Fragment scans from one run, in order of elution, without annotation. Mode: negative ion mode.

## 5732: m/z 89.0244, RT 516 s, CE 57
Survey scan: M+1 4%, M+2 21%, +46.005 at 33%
strong (>30%): 89.024
medium (5-30%): 89.440

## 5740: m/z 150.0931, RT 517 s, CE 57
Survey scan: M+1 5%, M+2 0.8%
strong (>30%): 131.076 150.093
medium (5-30%): 76.037 87.064 88.070 106.103 112.060 113.066 128.054 130.070 131.054 132.061 132.083
weak (<5%): 59.036 60.042 69.043 73.015 75.031 89.043 89.077 100.038 101.043 103.082 104.917 111.053 127.048 129.061 133.067

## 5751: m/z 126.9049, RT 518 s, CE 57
strong (>30%): 126.905
weak (<5%): 71.346 94.332

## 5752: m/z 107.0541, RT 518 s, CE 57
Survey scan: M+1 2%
strong (>30%): 73.015 75.031 107.054
weak (<5%): 91.963

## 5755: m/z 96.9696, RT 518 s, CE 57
strong (>30%): 78.959
medium (5-30%): 96.970

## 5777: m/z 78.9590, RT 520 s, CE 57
strong (>30%): 78.959

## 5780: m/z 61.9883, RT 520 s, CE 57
strong (>30%): 61.988
weak (<5%): 62.061

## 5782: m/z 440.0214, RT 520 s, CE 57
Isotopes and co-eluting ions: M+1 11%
strong (>30%): 166.049 342.045
medium (5-30%): 79.885 110.969 194.043 238.035 351.901

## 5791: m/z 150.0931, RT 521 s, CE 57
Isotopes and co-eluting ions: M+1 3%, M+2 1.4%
strong (>30%): 131.076 150.093
medium (5-30%): 75.031 76.037 87.064 88.071 106.103 112.060 113.066 128.055 130.070 131.054 132.061 132.082 133.067

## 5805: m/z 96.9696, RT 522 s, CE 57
strong (>30%): 78.959
medium (5-30%): 96.970

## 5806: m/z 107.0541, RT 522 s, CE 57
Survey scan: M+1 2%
strong (>30%): 73.015 75.031 107.054
medium (5-30%): 93.937

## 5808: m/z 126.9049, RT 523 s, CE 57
strong (>30%): 126.905
weak (<5%): 60.933 88.776

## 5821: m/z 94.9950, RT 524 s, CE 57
strong (>30%): 94.995
medium (5-30%): 52.857 52.947 60.463 67.283 76.776

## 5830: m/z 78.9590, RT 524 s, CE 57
strong (>30%): 78.959

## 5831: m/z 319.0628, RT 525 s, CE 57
strong (>30%): 78.959 96.970 168.990
medium (5-30%): 110.025 145.968

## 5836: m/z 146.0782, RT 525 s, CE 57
strong (>30%): 102.056 128.035

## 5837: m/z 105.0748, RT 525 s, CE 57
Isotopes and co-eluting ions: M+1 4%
strong (>30%): 105.075
medium (5-30%): 59.798 67.613 72.916

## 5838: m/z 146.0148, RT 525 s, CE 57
strong (>30%): 102.056 128.035

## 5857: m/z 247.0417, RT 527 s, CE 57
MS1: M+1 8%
strong (>30%): 78.959 149.064
medium (5-30%): 65.902 96.970 105.075 174.946 220.825 240.896

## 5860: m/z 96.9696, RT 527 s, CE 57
strong (>30%): 78.959
medium (5-30%): 96.970

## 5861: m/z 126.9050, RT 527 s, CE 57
strong (>30%): 126.905
weak (<5%): 75.085

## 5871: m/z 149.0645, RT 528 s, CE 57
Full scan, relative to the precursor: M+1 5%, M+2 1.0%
strong (>30%): 105.075 149.065
medium (5-30%): 129.042 130.048 131.054

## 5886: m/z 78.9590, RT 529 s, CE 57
strong (>30%): 78.959
weak (<5%): 62.964

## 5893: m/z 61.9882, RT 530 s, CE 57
strong (>30%): 61.988

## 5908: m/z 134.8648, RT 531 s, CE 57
strong (>30%): 134.865
medium (5-30%): 75.009
weak (<5%): 50.181 53.711 83.172 91.417

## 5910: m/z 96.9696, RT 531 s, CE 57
strong (>30%): 78.959
medium (5-30%): 96.970

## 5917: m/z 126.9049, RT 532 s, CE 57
strong (>30%): 126.905
weak (<5%): 50.038

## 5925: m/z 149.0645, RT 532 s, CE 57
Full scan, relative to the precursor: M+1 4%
strong (>30%): 105.075 149.064
medium (5-30%): 130.048 131.054

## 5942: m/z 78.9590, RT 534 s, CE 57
strong (>30%): 78.959

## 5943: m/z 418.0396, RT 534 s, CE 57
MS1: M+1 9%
strong (>30%): 67.919 78.959 110.024 152.919 240.049 290.242 302.051 399.286

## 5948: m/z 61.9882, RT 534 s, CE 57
strong (>30%): 61.988

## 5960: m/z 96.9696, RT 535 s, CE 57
strong (>30%): 78.959
medium (5-30%): 96.970

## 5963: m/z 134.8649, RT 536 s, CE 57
strong (>30%): 134.865
weak (<5%): 51.050 52.030 75.008 81.035

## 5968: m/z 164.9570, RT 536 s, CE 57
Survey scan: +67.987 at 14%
strong (>30%): 78.959 96.970
medium (5-30%): 75.009
weak (<5%): 57.969 153.100

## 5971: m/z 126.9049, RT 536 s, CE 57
strong (>30%): 126.905
weak (<5%): 126.877 126.927

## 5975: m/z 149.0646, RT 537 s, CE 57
strong (>30%): 104.752 105.075 149.065
medium (5-30%): 79.978 80.538

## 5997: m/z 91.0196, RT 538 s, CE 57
strong (>30%): 50.252 56.917 63.309 64.033

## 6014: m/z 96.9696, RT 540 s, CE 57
strong (>30%): 78.959
medium (5-30%): 96.970

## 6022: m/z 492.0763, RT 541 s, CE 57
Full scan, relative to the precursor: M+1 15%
strong (>30%): 110.025 240.052 302.053
medium (5-30%): 128.035

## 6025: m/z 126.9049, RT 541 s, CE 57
strong (>30%): 126.905
weak (<5%): 92.096

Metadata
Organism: Homo sapiens; Rickettsia parkeri
MS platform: Thermo Q Exactive HF hybrid Orbitrap
Study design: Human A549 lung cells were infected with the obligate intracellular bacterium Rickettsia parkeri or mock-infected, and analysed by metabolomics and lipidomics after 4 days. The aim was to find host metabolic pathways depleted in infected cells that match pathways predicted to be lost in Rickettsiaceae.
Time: 4 days
Strain: A549
Treatment: Rickettsia parkeri infection
Material: A549 cells
Run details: genotype: Rickettsia parkeri & human
Study: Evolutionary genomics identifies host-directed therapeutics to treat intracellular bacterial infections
